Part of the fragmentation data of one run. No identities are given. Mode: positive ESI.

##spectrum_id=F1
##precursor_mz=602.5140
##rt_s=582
602.521 | 100%; 88.114 | 60%; 585.559 | 2%
//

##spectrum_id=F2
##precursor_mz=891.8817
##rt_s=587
891.882 | 100%; 88.114 | 11%; 809.667 | 10%; 578.515 | 10%; 874.709 | 9%; 618.513 | 6%; 604.533 | 6%; 317.211 | 6%; 592.500 | 6%; 874.816 | 5%;
577.512 | 5%; 888.818 | 4%; 576.509 | 4%; 874.745 | 4%; 874.767 | 3%; 804.775 | 3%; 856.810 | 3%; 575.501 | 3%; 233.190 | 3%; 822.636 | 3%;
602.518 | 3%
//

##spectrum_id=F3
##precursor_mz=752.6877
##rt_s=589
752.690 | 100%; 88.113 | 20%; 479.400 | 4%; 717.670 | 3%; 479.420 | 2%; 563.504 | 2%; 467.419 | 1%; 637.539 | 1%; 361.275 | 1%; 735.718 | 1%;
392.286 | 1%; 369.346 | 1%; 551.526 | 1%
//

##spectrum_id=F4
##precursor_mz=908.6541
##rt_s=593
908.653 | 100%; 823.674 | 84%; 850.690 | 33%; 891.715 | 6%; 864.668 | 6%; 826.676 | 5%; 890.830 | 4%; 603.540 | 4%; 599.488 | 3%
//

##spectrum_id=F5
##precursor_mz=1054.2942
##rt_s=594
1054.296 | 100%; 355.070 | 12%; 429.087 | 6%; 281.051 | 6%; 503.108 | 5%; 221.082 | 3%; 184.072 | 3%; 577.121 | 2%; 1037.240 | 2%; 295.107 | 2%;
415.038 | 2%; 850.685 | 2%; 849.709 | 1%; 1037.278 | 1%; 266.996 | 1%; 900.702 | 1%; 207.032 | 1%; 369.117 | 1%; 341.010 | 1%; 147.063 | 1%;
725.156 | 1%
//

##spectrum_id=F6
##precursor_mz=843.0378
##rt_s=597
603.529 | 100%; 825.687 | 94%; 577.517 | 73%; 575.499 | 64%; 521.459 | 47%; 569.439 | 40%; 545.458 | 38%; 571.472 | 35%; 543.438 | 34%; 605.549 | 33%;
824.807 | 31%; 573.489 | 30%; 742.015 | 29%; 601.522 | 29%; 102.130 | 28%; 547.466 | 28%; 233.192 | 26%; 205.158 | 25%; 573.499 | 21%; 599.503 | 20%;
840.033 | 17%; 339.285 | 15%; 575.530 | 13%; 231.175 | 12%; 597.485 | 12%; 551.493 | 11%; 569.467 | 8%; 313.276 | 8%
//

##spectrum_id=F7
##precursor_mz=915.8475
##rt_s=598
604.537 | 100%; 603.533 | 50%; 898.754 | 27%; 88.113 | 12%; 602.521 | 7%; 616.501 | 6%
//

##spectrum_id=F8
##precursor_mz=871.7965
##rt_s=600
854.728 | 100%; 574.489 | 79%; 598.490 | 74%; 576.504 | 72%; 573.486 | 57%; 600.505 | 54%; 575.502 | 51%; 597.487 | 45%; 599.503 | 29%; 572.475 | 23%;
836.720 | 17%; 602.522 | 15%; 571.472 | 12%; 261.222 | 10%; 601.518 | 6%; 337.274 | 5%; 868.969 | 5%; 262.225 | 5%; 263.238 | 4%
//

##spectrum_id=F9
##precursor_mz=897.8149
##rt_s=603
880.746 | 100%; 600.506 | 90%; 602.522 | 73%; 598.492 | 67%; 599.504 | 57%; 601.520 | 42%; 597.488 | 38%; 862.737 | 13%; 576.507 | 9%; 624.507 | 9%;
626.522 | 7%; 574.491 | 7%; 261.222 | 6%; 575.505 | 5%; 337.275 | 5%
//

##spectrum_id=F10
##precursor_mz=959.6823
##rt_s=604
959.685 | 100%; 901.725 | 53%; 877.717 | 16%; 825.693 | 5%; 941.851 | 4%; 915.686 | 4%; 942.778 | 3%; 941.829 | 3%
//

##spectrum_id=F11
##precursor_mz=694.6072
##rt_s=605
579.533 | 100%; 694.607 | 10%
//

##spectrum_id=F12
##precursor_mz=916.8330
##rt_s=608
916.827 | 100%; 88.113 | 46%; 603.533 | 12%; 601.519 | 3%; 605.547 | 3%; 899.767 | 2%
//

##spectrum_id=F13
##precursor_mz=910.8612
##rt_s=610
892.844 | 100%; 612.605 | 16%; 893.756 | 12%; 264.268 | 12%; 613.519 | 7%; 589.520 | 6%; 610.590 | 5%; 611.506 | 4%; 625.513 | 4%
//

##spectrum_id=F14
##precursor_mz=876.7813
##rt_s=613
876.784 | 100%; 859.757 | 13%; 578.516 | 12%; 577.509 | 11%; 579.522 | 10%; 602.513 | 10%; 603.517 | 9%; 576.501 | 9%; 601.512 | 5%; 575.497 | 4%;
580.529 | 4%; 604.531 | 3%; 605.531 | 3%; 581.530 | 2%; 600.505 | 2%; 574.488 | 1%; 841.740 | 1%; 858.754 | 1%
//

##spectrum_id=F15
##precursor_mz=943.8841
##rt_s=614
88.113 | 100%; 89.117 | 11%
//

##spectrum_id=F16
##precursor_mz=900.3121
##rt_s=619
578.523 | 100%; 577.519 | 47%; 579.525 | 47%; 626.521 | 32%; 601.515 | 27%; 883.768 | 26%; 600.506 | 26%; 627.527 | 18%; 882.760 | 16%; 603.529 | 10%;
599.501 | 10%; 625.518 | 10%; 287.237 | 8%; 602.524 | 7%; 313.273 | 6%; 576.505 | 6%; 288.240 | 6%; 339.289 | 6%; 269.227 | 5%; 203.179 | 5%;
340.292 | 5%; 314.278 | 4%
//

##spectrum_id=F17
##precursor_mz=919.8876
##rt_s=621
614.894 | 100%; 615.897 | 57%; 613.891 | 44%; 88.113 | 24%
//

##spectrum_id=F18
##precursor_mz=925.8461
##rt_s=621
604.537 | 100%; 603.534 | 55%; 626.522 | 53%; 908.775 | 50%; 625.517 | 26%; 652.537 | 18%; 578.522 | 15%; 628.535 | 12%; 624.506 | 12%; 577.517 | 10%;
339.289 | 10%; 287.236 | 8%; 651.533 | 7%; 602.522 | 6%; 623.499 | 6%; 269.227 | 6%; 203.180 | 5%; 340.291 | 5%; 288.241 | 5%; 627.537 | 5%;
890.766 | 4%
//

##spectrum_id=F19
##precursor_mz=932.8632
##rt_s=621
932.856 | 100%; 102.129 | 24%; 74.098 | 3%
//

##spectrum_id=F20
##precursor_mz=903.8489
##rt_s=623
603.526 | 100%; 604.530 | 99%; 602.522 | 56%; 605.540 | 52%; 606.544 | 42%; 886.784 | 32%; 601.516 | 15%; 868.771 | 4%
//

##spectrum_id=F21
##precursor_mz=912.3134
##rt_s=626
912.313 | 100%; 591.532 | 70%; 894.860 | 64%; 608.861 | 24%; 609.865 | 21%; 607.855 | 18%; 895.771 | 17%; 613.517 | 16%; 610.873 | 16%; 625.518 | 14%;
611.873 | 11%; 614.619 | 10%; 264.269 | 8%; 612.890 | 6%; 287.237 | 6%; 627.534 | 4%; 589.516 | 4%; 327.290 | 4%; 615.534 | 4%; 639.534 | 4%;
269.226 | 3%; 599.499 | 3%; 611.498 | 3%; 601.513 | 3%
//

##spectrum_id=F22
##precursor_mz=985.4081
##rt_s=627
985.408 | 100%; 102.128 | 80%; 88.114 | 12%; 103.132 | 8%; 604.540 | 4%
//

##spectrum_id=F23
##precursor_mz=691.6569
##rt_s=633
370.354 | 100%; 369.351 | 78%
//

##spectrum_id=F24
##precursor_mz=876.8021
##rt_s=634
577.514 | 100%; 603.529 | 97%; 876.794 | 61%; 575.499 | 32%; 579.526 | 24%; 859.770 | 20%; 605.534 | 15%; 265.252 | 8%; 579.090 | 7%; 873.999 | 5%;
578.905 | 5%; 578.523 | 5%; 339.289 | 4%
//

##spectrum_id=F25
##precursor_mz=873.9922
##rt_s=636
576.506 | 100%; 600.503 | 80%; 575.501 | 57%; 856.738 | 30%; 578.519 | 24%; 602.514 | 24%; 601.515 | 22%; 574.589 | 21%; 603.528 | 17%; 600.588 | 17%;
599.499 | 16%; 574.481 | 14%; 591.546 | 13%; 856.841 | 11%; 573.491 | 11%; 591.525 | 8%; 577.501 | 8%; 856.773 | 7%; 576.572 | 7%; 574.514 | 7%;
264.274 | 6%; 577.531 | 5%; 576.603 | 5%; 573.466 | 5%; 551.499 | 5%; 264.240 | 5%
//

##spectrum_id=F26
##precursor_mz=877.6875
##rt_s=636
578.519 | 100%; 604.535 | 88%; 577.516 | 77%; 603.531 | 61%; 576.505 | 38%; 580.536 | 33%; 575.501 | 22%; 579.533 | 19%; 860.774 | 10%; 606.550 | 8%
//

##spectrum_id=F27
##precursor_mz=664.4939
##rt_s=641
369.350 | 100%; 629.543 | 11%; 367.330 | 6%; 496.268 | 6%
//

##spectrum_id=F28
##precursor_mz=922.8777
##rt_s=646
922.873 | 100%; 88.113 | 14%; 606.550 | 2%; 577.517 | 1%; 862.797 | 1%; 578.521 | 1%; 580.533 | 1%; 605.548 | 1%; 59.063 | 1%
//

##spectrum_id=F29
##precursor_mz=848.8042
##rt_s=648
575.504 | 100%; 549.488 | 49%; 577.518 | 27%; 551.504 | 24%; 831.727 | 22%; 549.522 | 20%; 551.534 | 18%; 589.551 | 12%; 603.530 | 12%; 563.536 | 10%
//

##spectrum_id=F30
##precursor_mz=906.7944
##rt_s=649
607.557 | 100%; 605.542 | 89%; 606.552 | 75%; 604.537 | 62%; 577.517 | 30%; 633.578 | 27%; 603.534 | 19%; 609.571 | 13%; 608.568 | 12%; 632.568 | 7%;
889.810 | 6%; 578.519 | 5%; 579.526 | 5%
//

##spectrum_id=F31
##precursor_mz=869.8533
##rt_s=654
581.540 | 100%; 582.542 | 84%; 580.534 | 59%; 579.535 | 11%
//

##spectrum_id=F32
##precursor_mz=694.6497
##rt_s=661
579.534 | 100%; 369.352 | 14%; 694.645 | 10%
//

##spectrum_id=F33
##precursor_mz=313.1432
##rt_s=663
149.024 | 100%; 91.055 | 85%; 313.144 | 49%; 205.086 | 29%; 269.041 | 10%; 121.029 | 8%; 88.111 | 8%; 271.143 | 4%; 239.064 | 4%
//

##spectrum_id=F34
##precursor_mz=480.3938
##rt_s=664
480.395 | 100%; 88.113 | 94%; 89.116 | 36%; 90.120 | 4%
//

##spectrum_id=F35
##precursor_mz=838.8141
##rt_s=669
565.553 | 100%; 838.818 | 52%; 537.521 | 29%; 821.802 | 13%; 761.508 | 9%; 579.535 | 8%; 773.541 | 7%; 551.503 | 6%; 791.549 | 4%
//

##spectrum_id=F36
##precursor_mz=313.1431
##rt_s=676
149.023 | 100%; 91.055 | 78%; 313.144 | 30%; 205.089 | 30%; 269.038 | 25%; 105.030 | 8%; 239.062 | 7%; 187.029 | 7%; 296.157 | 5%; 88.115 | 4%
//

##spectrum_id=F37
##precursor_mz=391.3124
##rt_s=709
149.023 | 100%; 167.034 | 13%; 279.159 | 8%
//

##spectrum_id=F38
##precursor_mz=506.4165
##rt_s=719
116.144 | 100%; 506.420 | 29%; 88.113 | 14%
//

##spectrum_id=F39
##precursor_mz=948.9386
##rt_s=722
675.663 | 100%; 948.930 | 95%; 649.648 | 81%; 577.518 | 18%; 647.630 | 15%; 931.903 | 14%
//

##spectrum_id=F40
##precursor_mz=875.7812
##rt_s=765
875.787 | 100%; 602.520 | 18%; 576.506 | 17%; 578.521 | 14%; 575.500 | 8%; 601.516 | 7%; 577.518 | 6%; 858.756 | 3%; 604.535 | 2%; 603.525 | 1%;
788.604 | 1%; 857.721 | 1%
//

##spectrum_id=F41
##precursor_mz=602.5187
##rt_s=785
602.515 | 100%; 88.113 | 44%; 525.213 | 3%; 537.258 | 3%
//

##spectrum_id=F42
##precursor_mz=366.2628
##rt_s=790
279.093 | 100%; 88.113 | 71%; 366.261 | 22%; 201.045 | 10%
//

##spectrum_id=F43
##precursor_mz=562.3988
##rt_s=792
562.399 | 100%; 88.113 | 22%; 414.262 | 3%; 413.270 | 3%; 461.252 | 3%; 502.300 | 2%; 501.869 | 2%; 435.212 | 2%; 359.163 | 1%; 545.162 | 1%;
424.090 | 1%; 494.290 | 1%; 482.405 | 1%; 479.225 | 1%; 475.266 | 1%; 102.130 | 1%; 401.269 | 1%; 378.222 | 1%; 553.845 | 1%; 502.269 | 1%;
479.288 | 1%; 465.386 | 1%; 458.245 | 1%; 219.110 | 1%
//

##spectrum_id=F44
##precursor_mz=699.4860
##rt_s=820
699.492 | 100%; 601.515 | 26%; 579.534 | 20%
//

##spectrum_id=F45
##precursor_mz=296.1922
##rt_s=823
149.023 | 100%; 279.161 | 39%; 254.150 | 27%; 184.018 | 22%; 166.009 | 22%; 209.164 | 22%; 205.084 | 18%; 88.113 | 17%; 254.186 | 16%; 240.082 | 13%;
213.129 | 12%; 84.081 | 12%; 88.077 | 10%; 212.102 | 9%; 195.073 | 9%; 195.115 | 8%; 236.141 | 7%; 125.071 | 6%; 212.136 | 6%; 167.117 | 6%;
153.028 | 5%; 237.135 | 5%; 254.115 | 4%; 213.087 | 4%; 213.160 | 4%; 102.127 | 4%
//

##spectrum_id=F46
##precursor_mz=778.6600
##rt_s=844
778.656 | 100%; 743.618 | 88%; 473.329 | 25%; 221.048 | 14%; 761.630 | 10%; 725.610 | 8%; 461.292 | 6%; 116.144 | 4%
//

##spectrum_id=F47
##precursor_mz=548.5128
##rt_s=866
475.414 | 100%; 419.351 | 84%; 149.059 | 39%; 167.070 | 20%; 107.049 | 18%; 531.474 | 14%; 489.250 | 6%; 163.112 | 6%
//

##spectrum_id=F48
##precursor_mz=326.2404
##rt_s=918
88.113 | 100%; 309.228 | 13%; 265.989 | 11%; 265.954 | 8%; 107.967 | 8%; 266.985 | 6%; 89.117 | 6%; 102.129 | 5%; 225.152 | 5%; 284.160 | 5%
//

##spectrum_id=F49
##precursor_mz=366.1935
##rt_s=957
279.093 | 100%; 88.113 | 52%; 201.047 | 12%
//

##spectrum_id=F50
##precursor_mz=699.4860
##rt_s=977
699.493 | 100%; 601.516 | 25%; 579.533 | 20%
//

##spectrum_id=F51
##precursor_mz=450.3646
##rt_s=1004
59.063 | 100%; 88.114 | 16%; 60.083 | 13%; 391.282 | 13%; 365.103 | 12%; 60.065 | 11%; 367.194 | 8%; 102.128 | 8%; 149.023 | 7%; 349.186 | 5%;
363.201 | 4%
//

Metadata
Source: Homo sapiens
Study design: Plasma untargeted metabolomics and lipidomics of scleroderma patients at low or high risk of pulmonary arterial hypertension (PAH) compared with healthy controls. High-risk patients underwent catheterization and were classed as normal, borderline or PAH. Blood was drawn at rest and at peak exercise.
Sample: clinical group: scleroderma with PAH; material: plasma; treatment: rest; method: reversed-phase LC-MS, positive mode, QTOF
Project: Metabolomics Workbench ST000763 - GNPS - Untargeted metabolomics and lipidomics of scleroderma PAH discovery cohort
